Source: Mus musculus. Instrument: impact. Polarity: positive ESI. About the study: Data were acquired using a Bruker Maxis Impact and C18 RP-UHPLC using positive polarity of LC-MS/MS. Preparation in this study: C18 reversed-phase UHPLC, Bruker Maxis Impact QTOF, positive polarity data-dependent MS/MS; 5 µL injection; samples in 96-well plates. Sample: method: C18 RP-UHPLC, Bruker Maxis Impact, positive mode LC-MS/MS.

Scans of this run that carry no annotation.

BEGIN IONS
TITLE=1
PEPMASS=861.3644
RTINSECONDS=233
136.069 18
157.089 10
185.083 22
253.106 15
299.124 38
300.128 7
327.118 52
328.121 11
350.154 100
351.157 21
421.187 9
426.182 15
497.248 9
660.303 6
END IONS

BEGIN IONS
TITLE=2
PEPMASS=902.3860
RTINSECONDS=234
120.075 13
199.098 6
207.103 10
227.092 21
235.096 35
283.130 7
358.180 100
359.183 19
382.158 47
383.160 12
517.220 6
521.236 19
545.213 9
902.386 11
END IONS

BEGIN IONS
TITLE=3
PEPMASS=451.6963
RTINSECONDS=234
86.094 7
120.075 46
132.095 11
136.069 100
137.072 8
199.097 15
207.102 54
208.108 6
227.091 14
235.096 34
243.121 8
283.131 14
358.179 6
382.157 6
END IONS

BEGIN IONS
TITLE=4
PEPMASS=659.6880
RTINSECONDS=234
129.096 84
130.059 32
159.084 100
200.129 32
231.159 22
298.105 20
315.130 20
439.725 52
440.226 24
496.263 30
539.285 27
595.824 29
596.327 21
652.364 18
END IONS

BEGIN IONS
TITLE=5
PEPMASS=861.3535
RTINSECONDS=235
136.067 19
157.087 11
185.081 24
253.103 17
299.121 41
300.124 8
327.114 53
328.117 12
350.150 100
351.153 22
421.182 9
426.176 15
497.241 10
660.294 7
END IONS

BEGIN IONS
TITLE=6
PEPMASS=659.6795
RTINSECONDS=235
129.094 87
130.057 32
159.082 100
200.127 30
231.156 23
298.101 19
315.126 21
439.719 50
440.220 26
496.257 31
539.278 30
595.818 29
596.318 20
652.356 22
END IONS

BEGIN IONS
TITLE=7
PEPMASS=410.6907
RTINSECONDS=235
70.062 19
120.073 100
121.076 9
141.093 15
144.056 6
162.067 12
169.085 13
217.120 24
219.135 44
220.139 6
245.114 9
247.128 24
259.113 30
300.152 7
END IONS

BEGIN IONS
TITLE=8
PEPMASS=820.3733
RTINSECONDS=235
120.073 7
217.120 12
245.113 9
247.129 10
259.113 100
260.116 14
316.146 7
318.161 8
406.172 7
503.219 29
504.222 9
562.267 8
574.251 10
820.373 12
END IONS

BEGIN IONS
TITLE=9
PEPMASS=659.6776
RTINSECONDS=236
129.094 88
130.056 32
159.081 100
200.126 30
231.155 24
298.099 21
439.718 54
440.219 28
496.256 33
539.277 31
539.778 21
595.814 31
596.317 22
652.353 19
END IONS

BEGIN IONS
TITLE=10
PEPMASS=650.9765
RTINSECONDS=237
120.073 100
121.076 9
129.094 12
141.093 15
169.086 21
199.095 18
217.119 33
219.135 95
220.138 14
227.088 38
245.112 17
247.128 48
248.131 8
326.150 20
END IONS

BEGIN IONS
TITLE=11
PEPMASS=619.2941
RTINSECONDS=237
120.073 77
169.086 13
204.121 15
217.119 34
219.135 100
220.138 16
227.088 39
245.112 20
247.128 57
326.150 34
351.180 25
450.242 13
460.718 17
473.209 11
END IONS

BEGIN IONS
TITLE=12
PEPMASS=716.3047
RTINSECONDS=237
129.094 85
130.056 31
136.067 39
159.081 100
200.126 30
231.155 26
233.113 49
261.107 32
315.125 29
442.168 44
620.803 53
621.305 38
677.341 53
677.842 43
END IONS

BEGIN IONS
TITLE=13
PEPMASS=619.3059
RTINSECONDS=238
120.075 85
169.089 14
199.099 12
204.125 17
217.123 34
219.139 100
220.142 16
227.092 43
245.117 21
247.132 56
326.156 36
351.186 27
450.251 13
460.726 15
END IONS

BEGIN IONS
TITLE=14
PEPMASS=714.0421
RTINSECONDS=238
129.096 92
130.059 31
136.069 18
159.084 100
200.130 30
231.159 26
298.105 24
315.131 28
620.815 61
621.316 42
621.817 18
677.354 57
677.856 44
678.357 21
END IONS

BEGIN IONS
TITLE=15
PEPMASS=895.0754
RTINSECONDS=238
295.126 18
323.157 44
392.175 62
395.210 21
410.185 39
491.238 27
526.246 23
640.337 100
641.339 35
673.307 18
685.793 24
686.293 18
882.894 21
883.396 21
END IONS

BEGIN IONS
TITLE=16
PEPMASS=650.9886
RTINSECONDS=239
86.093 15
120.075 100
129.096 37
136.069 15
141.095 13
169.089 20
199.098 18
217.124 39
219.139 84
227.091 31
243.123 15
245.116 18
247.132 38
326.155 18
END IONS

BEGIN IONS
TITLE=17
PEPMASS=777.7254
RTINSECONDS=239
86.093 27
131.111 32
136.069 48
182.073 16
225.113 18
242.139 100
249.149 23
277.142 20
292.116 19
405.195 63
464.733 20
530.317 19
761.395 17
761.894 18
END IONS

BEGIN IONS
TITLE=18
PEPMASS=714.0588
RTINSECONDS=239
101.069 18
129.099 98
130.062 30
136.072 19
159.088 100
200.135 30
231.165 24
298.112 22
315.138 26
620.829 54
621.330 41
677.370 51
677.870 42
678.373 19
END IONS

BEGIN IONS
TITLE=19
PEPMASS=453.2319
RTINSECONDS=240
70.065 14
120.078 100
121.081 10
141.099 14
169.093 21
199.103 21
217.128 47
219.144 51
227.097 17
229.113 15
245.122 26
247.138 33
318.174 14
344.174 17
END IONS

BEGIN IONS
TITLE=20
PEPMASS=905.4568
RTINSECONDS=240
217.129 11
227.097 15
245.122 10
247.136 9
316.159 8
318.174 9
344.174 100
345.177 18
491.240 10
562.290 14
588.289 65
589.292 23
659.326 20
905.456 34
END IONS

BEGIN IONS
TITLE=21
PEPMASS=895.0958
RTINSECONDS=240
295.133 19
323.164 42
392.184 63
395.219 25
410.194 40
491.250 30
526.258 25
601.320 94
602.323 24
640.352 100
641.354 36
685.809 23
882.913 20
883.415 21
END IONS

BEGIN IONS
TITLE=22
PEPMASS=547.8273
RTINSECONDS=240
70.064 19
86.095 30
129.098 19
136.072 21
183.145 26
231.165 24
240.152 30
313.685 50
314.186 24
327.682 24
362.210 47
362.713 23
376.207 100
376.709 47
END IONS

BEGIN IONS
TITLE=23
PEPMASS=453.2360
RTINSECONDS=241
70.065 16
120.079 100
121.082 11
130.048 11
141.099 14
169.094 20
171.148 14
199.105 20
217.130 40
219.147 39
227.099 20
245.125 27
247.141 36
344.178 11
END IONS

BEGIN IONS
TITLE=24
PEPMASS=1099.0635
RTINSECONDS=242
233.125 13
261.120 13
279.130 100
280.133 15
427.250 48
428.253 11
442.192 25
443.195 6
539.242 39
540.245 12
652.325 6
702.302 8
772.903 5
1099.063 42
END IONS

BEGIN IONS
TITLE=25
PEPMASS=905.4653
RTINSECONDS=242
120.079 10
136.073 10
217.130 12
227.100 18
245.124 12
318.176 11
344.177 100
345.180 15
491.245 11
562.293 13
588.294 57
589.298 19
659.332 19
905.464 27
END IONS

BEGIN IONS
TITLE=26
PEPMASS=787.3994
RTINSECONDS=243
86.096 16
120.078 15
136.074 76
182.079 19
233.125 100
234.127 17
261.120 62
292.125 26
345.140 35
442.191 98
443.194 26
699.370 19
699.872 14
702.303 13
END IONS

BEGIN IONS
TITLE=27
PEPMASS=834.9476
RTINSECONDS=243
136.074 79
169.131 23
181.094 45
197.125 22
229.151 67
275.099 19
292.125 100
293.128 17
421.166 60
422.169 16
624.868 32
625.369 25
730.367 14
834.948 73
END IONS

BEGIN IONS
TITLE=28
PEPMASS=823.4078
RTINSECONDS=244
120.079 49
136.074 39
231.167 36
295.135 40
323.167 61
392.187 100
410.198 58
473.204 45
491.256 31
578.271 42
578.771 31
640.358 84
775.381 46
775.883 44
END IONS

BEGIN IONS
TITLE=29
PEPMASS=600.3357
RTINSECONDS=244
86.096 14
120.079 38
129.100 25
132.100 21
136.074 100
183.147 39
207.110 11
211.141 18
244.126 14
339.198 28
478.224 11
568.321 12
582.317 11
591.306 15
END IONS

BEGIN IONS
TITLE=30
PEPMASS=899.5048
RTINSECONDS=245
315.141 60
355.229 100
414.208 23
426.172 21
443.198 28
491.244 28
541.306 34
545.301 28
655.347 22
669.363 57
670.366 23
735.362 21
768.430 71
769.433 34
END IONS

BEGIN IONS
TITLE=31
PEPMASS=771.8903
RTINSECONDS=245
130.049 28
136.074 34
147.074 37
159.089 64
249.156 32
256.141 41
262.099 60
284.135 37
315.140 28
399.161 57
545.228 100
546.230 33
659.268 27
752.431 26
END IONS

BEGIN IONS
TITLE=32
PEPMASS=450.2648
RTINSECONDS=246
86.096 66
101.070 40
120.079 100
130.063 62
159.089 57
166.084 36
199.105 36
199.177 51
217.130 69
227.099 57
242.146 39
245.125 40
270.120 37
355.229 40
END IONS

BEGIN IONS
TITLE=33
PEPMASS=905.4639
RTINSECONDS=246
217.130 14
227.099 32
245.125 15
265.151 8
268.161 12
326.166 38
471.217 15
491.243 100
492.246 27
570.284 16
735.360 71
736.363 33
740.386 14
905.464 43
END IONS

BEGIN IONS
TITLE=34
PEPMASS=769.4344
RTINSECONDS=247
130.063 29
159.089 100
233.124 31
298.114 33
315.141 66
376.719 32
442.192 27
590.326 30
639.347 50
654.356 45
654.857 43
703.888 35
704.389 38
752.431 60
END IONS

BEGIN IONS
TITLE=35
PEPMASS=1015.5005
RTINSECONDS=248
136.074 18
227.099 16
311.135 14
348.187 45
358.192 100
359.196 19
382.171 13
467.259 20
495.253 40
521.253 35
630.320 26
658.314 42
659.317 18
1015.499 40
END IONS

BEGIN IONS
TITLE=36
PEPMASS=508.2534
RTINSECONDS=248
86.095 14
120.079 17
132.100 12
136.073 100
157.130 11
185.126 17
199.105 15
227.099 18
235.104 13
243.130 15
283.140 25
311.134 14
348.187 21
358.192 12
END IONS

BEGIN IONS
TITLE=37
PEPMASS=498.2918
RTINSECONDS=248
120.079 23
130.047 62
147.074 75
169.131 61
195.110 19
197.125 100
260.156 23
296.192 75
342.176 38
393.243 15
395.260 52
396.262 15
455.258 15
492.312 22
END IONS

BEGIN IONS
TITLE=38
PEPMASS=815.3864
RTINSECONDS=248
136.073 8
199.105 21
227.099 81
228.103 9
279.166 17
283.140 16
311.134 11
340.182 52
341.185 10
505.258 100
506.262 30
537.226 8
650.309 10
815.385 11
END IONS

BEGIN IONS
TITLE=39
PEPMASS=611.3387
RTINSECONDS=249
70.065 7
120.079 10
169.131 16
197.125 31
245.110 100
246.113 12
296.192 31
342.176 19
395.260 17
427.265 7
455.258 16
492.310 8
583.315 17
584.318 8
END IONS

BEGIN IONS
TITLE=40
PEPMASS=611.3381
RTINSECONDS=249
70.065 8
86.096 10
120.079 12
169.131 20
197.126 32
245.110 100
246.114 12
296.192 30
342.176 18
395.260 16
427.264 7
455.259 15
492.310 9
583.315 18
END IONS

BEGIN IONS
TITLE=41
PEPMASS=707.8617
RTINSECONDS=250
86.096 29
129.099 29
136.074 77
159.089 61
249.156 45
256.140 64
268.162 26
277.152 26
284.134 54
303.093 40
320.120 42
351.198 29
417.171 100
418.174 31
END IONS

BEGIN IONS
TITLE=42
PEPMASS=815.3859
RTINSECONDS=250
120.079 8
136.073 15
199.105 21
227.099 84
228.102 9
279.166 19
283.140 20
311.135 12
340.182 49
341.185 9
487.247 8
505.259 100
506.261 30
815.388 9
END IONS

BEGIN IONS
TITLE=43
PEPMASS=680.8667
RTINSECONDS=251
70.065 5
110.070 9
171.073 5
183.146 5
189.084 8
217.078 18
229.151 100
230.154 14
251.146 6
316.146 6
365.188 4
494.228 5
559.227 5
672.308 6
END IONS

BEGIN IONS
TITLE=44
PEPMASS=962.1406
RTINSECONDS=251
201.119 28
219.131 53
323.167 69
332.213 29
392.187 100
410.197 64
491.252 62
509.263 34
685.813 37
840.470 58
845.403 31
948.439 41
948.942 42
949.444 30
END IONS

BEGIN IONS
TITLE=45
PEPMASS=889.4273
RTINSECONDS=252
120.078 37
295.136 29
323.166 58
392.187 100
395.220 36
410.197 61
491.253 38
572.234 36
640.356 92
641.359 33
677.301 41
677.802 31
874.408 29
874.909 34
END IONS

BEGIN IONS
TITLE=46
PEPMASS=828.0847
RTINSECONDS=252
219.130 74
323.165 58
380.165 38
392.187 100
397.161 41
410.198 57
485.231 48
491.252 37
673.331 40
682.340 53
747.862 50
748.362 36
821.390 63
821.895 45
END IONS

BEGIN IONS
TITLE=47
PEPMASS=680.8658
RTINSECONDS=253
70.064 7
110.069 12
169.131 26
183.146 10
189.083 9
197.125 19
211.140 7
217.078 18
229.151 100
230.153 13
251.146 6
342.233 7
559.226 5
672.308 6
END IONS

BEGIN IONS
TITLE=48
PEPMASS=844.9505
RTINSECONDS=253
183.146 35
211.141 53
216.094 76
217.079 99
234.105 97
242.146 51
347.187 43
452.279 35
557.321 100
615.320 65
615.821 44
671.862 44
809.365 46
844.951 38
END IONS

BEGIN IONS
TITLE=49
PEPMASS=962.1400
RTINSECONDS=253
201.119 33
219.130 52
323.166 68
332.212 30
392.186 100
410.197 62
491.252 63
509.263 33
685.813 39
840.469 57
882.921 28
948.440 45
948.939 40
949.440 29
END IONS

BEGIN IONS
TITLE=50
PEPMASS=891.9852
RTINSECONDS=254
136.073 57
169.130 18
181.093 34
183.145 14
197.125 17
211.140 15
275.097 15
292.123 84
342.232 35
421.164 62
681.405 33
681.907 26
730.363 18
891.986 100
END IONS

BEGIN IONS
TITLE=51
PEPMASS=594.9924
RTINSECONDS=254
70.065 13
86.095 13
132.099 14
136.073 100
169.130 30
181.094 48
183.145 20
197.125 18
211.140 9
258.103 11
275.097 16
292.123 58
293.126 12
421.164 27
END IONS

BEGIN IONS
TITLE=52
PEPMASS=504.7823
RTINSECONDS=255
86.095 24
120.078 32
136.072 100
137.076 9
183.145 45
211.140 29
233.160 35
245.181 11
249.155 27
261.155 15
264.129 13
339.196 50
340.199 12
502.257 14
END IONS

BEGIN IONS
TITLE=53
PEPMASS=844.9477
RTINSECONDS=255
136.072 84
181.094 49
183.146 42
211.140 51
216.092 51
217.078 79
234.104 64
242.145 41
243.166 68
292.123 100
421.163 61
557.318 54
841.951 43
842.450 54
END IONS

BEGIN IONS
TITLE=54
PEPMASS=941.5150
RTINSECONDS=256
136.072 44
181.093 26
231.165 14
292.122 68
421.162 53
441.297 22
730.360 19
730.935 19
731.437 16
825.934 19
826.436 18
882.475 15
882.976 15
941.515 100
END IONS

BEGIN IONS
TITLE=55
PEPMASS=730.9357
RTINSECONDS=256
169.130 100
197.124 72
211.139 15
231.165 22
310.205 19
510.792 31
511.293 18
559.317 32
559.818 25
615.857 35
616.359 28
672.398 19
672.899 18
730.936 47
END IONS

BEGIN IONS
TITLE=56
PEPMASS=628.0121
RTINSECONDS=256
70.065 10
86.095 29
136.072 100
137.076 10
169.129 28
181.093 54
183.145 16
197.124 20
231.165 33
258.102 12
275.097 19
292.122 70
293.125 13
421.162 36
END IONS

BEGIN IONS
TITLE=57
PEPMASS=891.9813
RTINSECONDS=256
136.072 62
169.129 22
181.093 39
183.145 16
197.123 23
211.139 20
275.096 19
292.122 100
342.231 41
421.161 62
422.165 16
681.403 27
681.904 21
891.981 71
END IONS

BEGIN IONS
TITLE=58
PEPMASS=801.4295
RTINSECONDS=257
86.095 14
130.046 31
147.072 100
183.145 26
211.140 32
217.076 19
260.155 85
324.221 23
470.287 61
471.290 19
615.317 26
615.820 17
671.857 14
672.305 13
END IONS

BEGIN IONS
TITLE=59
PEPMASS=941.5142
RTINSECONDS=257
136.072 48
181.092 28
231.164 15
292.122 73
421.161 55
441.296 23
730.359 19
730.935 20
731.436 16
825.933 19
826.435 18
882.474 16
882.976 16
941.515 100
END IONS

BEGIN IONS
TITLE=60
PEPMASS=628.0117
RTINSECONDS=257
70.064 14
86.095 28
136.072 100
169.130 27
181.092 51
183.145 31
197.124 19
211.139 21
231.164 32
275.096 17
292.122 69
342.231 17
421.161 35
593.290 17
END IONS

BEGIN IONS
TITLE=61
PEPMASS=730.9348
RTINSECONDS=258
86.095 15
169.129 100
183.145 16
197.124 87
211.139 15
231.164 24
310.206 15
510.791 24
511.292 16
559.317 27
559.817 17
615.857 27
616.358 17
730.933 26
END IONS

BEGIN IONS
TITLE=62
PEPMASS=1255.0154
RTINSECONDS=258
292.122 17
421.162 18
441.296 9
730.359 8
730.936 10
825.933 10
826.434 10
882.474 10
882.976 9
941.012 98
941.514 100
942.016 56
942.517 23
943.018 8
END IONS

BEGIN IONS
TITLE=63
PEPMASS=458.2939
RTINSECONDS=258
70.064 11
86.096 18
110.068 23
166.056 25
178.130 9
183.144 21
211.139 16
223.150 21
234.118 26
251.144 100
252.147 22
364.224 73
365.227 20
376.189 46
END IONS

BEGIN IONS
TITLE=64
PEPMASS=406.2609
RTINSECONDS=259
86.095 19
103.052 2
120.078 100
121.081 9
146.114 20
233.159 22
234.162 3
259.196 5
261.153 2
END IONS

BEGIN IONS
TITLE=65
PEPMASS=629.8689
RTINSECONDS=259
70.065 15
86.095 31
136.072 100
169.129 27
181.093 56
183.145 34
197.123 19
211.139 22
231.165 31
275.095 17
292.122 72
342.231 15
421.162 34
593.290 16
END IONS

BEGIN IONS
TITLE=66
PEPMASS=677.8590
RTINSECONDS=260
120.078 18
150.054 34
171.145 64
199.103 30
199.139 100
227.097 64
249.121 24
298.205 18
326.163 18
342.174 32
455.255 45
475.211 31
583.309 70
584.313 31
END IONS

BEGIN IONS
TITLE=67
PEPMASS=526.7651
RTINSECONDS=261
120.078 100
166.082 40
169.093 19
199.103 25
217.129 47
219.144 42
227.098 57
245.123 40
247.138 30
316.158 13
318.174 13
326.164 17
374.162 11
471.213 20
END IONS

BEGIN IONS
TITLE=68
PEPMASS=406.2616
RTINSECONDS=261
86.096 16
120.078 100
121.082 10
146.115 22
233.159 19
259.197 5
261.149 3
END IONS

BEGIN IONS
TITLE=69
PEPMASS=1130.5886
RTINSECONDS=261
136.073 38
159.088 70
228.130 53
315.139 56
342.170 46
359.197 43
470.225 63
600.267 39
617.291 100
713.349 36
730.369 60
941.014 51
941.516 49
1130.586 76
END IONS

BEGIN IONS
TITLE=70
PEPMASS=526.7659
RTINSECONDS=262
120.078 100
166.083 35
169.094 19
199.104 23
217.129 48
219.145 41
227.098 52
245.123 38
247.139 30
316.159 12
318.175 13
326.165 14
374.164 11
471.215 16
END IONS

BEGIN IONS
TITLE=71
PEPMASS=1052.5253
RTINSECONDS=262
227.098 23
245.123 12
326.165 31
471.215 17
491.241 100
492.244 27
562.291 17
570.281 19
735.357 97
736.360 43
806.393 29
807.396 14
887.449 19
1052.526 82
END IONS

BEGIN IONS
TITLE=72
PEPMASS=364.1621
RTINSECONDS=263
103.052 16
120.078 100
121.081 7
171.075 5
221.090 4
222.096 4
262.118 4
284.127 4
285.121 7
294.128 4
317.133 8
326.138 42
341.141 4
349.142 7
END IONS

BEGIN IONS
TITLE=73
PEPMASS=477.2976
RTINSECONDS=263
86.096 25
120.078 100
121.081 9
136.073 16
146.114 37
147.120 3
181.093 4
191.114 99
192.118 15
219.109 43
220.111 6
233.160 8
259.197 16
332.192 4
END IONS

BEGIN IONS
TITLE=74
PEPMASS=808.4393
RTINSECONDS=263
144.062 57
161.089 100
183.146 19
211.140 24
217.077 14
274.171 60
324.221 13
484.303 41
485.306 10
566.793 10
615.318 20
615.819 13
671.859 15
672.359 11
END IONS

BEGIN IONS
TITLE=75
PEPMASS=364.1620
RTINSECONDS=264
103.053 16
120.078 100
121.082 6
222.095 4
262.118 5
284.126 4
285.122 9
317.133 6
319.088 4
326.138 48
335.148 4
340.133 4
341.141 4
349.140 8
END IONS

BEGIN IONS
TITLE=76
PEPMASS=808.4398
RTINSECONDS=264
144.062 59
161.089 100
183.146 17
211.140 26
217.077 12
274.171 62
324.221 13
484.303 42
485.308 11
566.790 10
615.317 23
615.820 13
671.861 14
672.360 13
END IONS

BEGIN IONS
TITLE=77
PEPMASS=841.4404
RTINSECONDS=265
199.104 26
227.098 88
296.191 50
326.165 56
395.257 31
409.200 26
455.256 29
475.212 100
525.292 41
583.312 86
584.315 30
606.348 40
624.360 84
625.362 32
END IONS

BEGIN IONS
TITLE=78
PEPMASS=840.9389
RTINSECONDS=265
197.125 31
199.103 30
227.098 95
296.191 58
326.165 60
395.257 33
409.200 30
475.213 100
525.293 40
583.312 87
584.315 33
606.349 37
624.359 84
625.363 30
END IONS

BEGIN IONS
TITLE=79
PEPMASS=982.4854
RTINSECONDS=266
120.078 7
226.114 7
296.155 5
323.165 9
331.153 22
342.232 9
395.220 7
428.205 100
429.208 21
462.257 17
526.260 7
737.403 8
737.904 5
922.444 7
END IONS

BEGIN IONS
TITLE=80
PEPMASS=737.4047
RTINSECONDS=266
183.145 63
189.083 13
211.140 57
217.077 36
245.181 19
316.144 12
342.232 100
343.235 22
461.726 13
510.251 11
566.792 12
615.317 23
615.819 18
672.307 12
END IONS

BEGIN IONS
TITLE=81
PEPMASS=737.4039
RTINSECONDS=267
110.069 12
183.145 67
189.083 15
211.140 56
217.077 39
245.181 20
316.143 13
342.232 100
343.235 21
461.726 12
566.792 12
615.317 22
615.818 16
672.306 13
END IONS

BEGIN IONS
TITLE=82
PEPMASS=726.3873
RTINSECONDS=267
150.055 19
169.130 27
197.124 56
199.104 35
227.098 100
249.121 26
296.191 81
326.164 43
342.174 28
395.257 41
455.256 36
475.212 63
583.312 61
584.314 22
END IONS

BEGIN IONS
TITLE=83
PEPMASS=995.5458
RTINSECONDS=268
183.145 16
211.140 25
342.232 96
343.235 18
462.258 25
615.318 30
615.819 18
671.860 22
672.360 15
737.404 100
737.905 85
738.406 38
738.906 15
922.443 14
END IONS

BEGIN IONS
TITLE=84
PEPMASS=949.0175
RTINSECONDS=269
136.073 21
169.130 22
197.124 24
211.140 19
231.166 22
279.128 69
307.123 77
436.163 49
441.299 32
615.858 23
730.938 35
731.440 27
745.361 24
949.017 100
END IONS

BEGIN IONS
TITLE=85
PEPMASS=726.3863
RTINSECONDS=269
150.055 18
169.130 29
197.124 61
199.104 33
227.098 100
249.121 20
296.191 80
326.164 42
342.174 32
395.257 35
455.257 34
475.213 49
583.313 54
584.314 21
END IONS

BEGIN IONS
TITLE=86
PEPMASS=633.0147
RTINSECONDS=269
70.065 12
86.095 28
116.068 15
120.078 11
136.073 53
169.130 41
183.146 19
197.124 24
231.165 28
279.129 100
280.131 20
307.124 59
436.164 28
510.795 12
END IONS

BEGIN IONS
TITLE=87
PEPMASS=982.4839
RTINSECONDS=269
120.078 14
226.114 12
323.164 19
331.154 20
345.170 9
395.221 12
428.206 100
429.208 23
442.221 36
443.223 8
526.258 12
527.267 8
673.322 8
922.444 9
END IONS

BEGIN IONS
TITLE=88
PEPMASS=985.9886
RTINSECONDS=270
120.078 16
226.114 14
296.154 9
323.164 19
331.154 24
345.169 11
395.221 14
428.205 100
429.208 24
442.221 52
443.224 12
526.258 12
673.322 9
922.445 10
END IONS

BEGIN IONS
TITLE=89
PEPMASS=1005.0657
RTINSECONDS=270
136.072 26
199.176 20
227.171 35
258.103 16
292.123 38
342.231 31
390.231 16
421.163 34
518.286 20
534.245 17
647.327 52
648.329 18
681.404 14
1005.065 100
END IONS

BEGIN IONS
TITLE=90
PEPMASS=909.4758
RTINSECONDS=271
136.072 10
217.129 12
235.139 12
245.108 100
246.112 13
263.134 9
342.173 16
455.255 18
472.282 9
583.311 41
584.315 14
638.338 15
827.413 21
828.415 9
END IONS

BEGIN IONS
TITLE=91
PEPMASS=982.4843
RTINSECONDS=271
120.078 25
226.114 19
296.154 13
323.166 27
331.155 22
345.170 21
395.221 20
428.205 100
429.208 24
442.220 75
443.223 20
526.258 17
527.270 21
922.444 12
END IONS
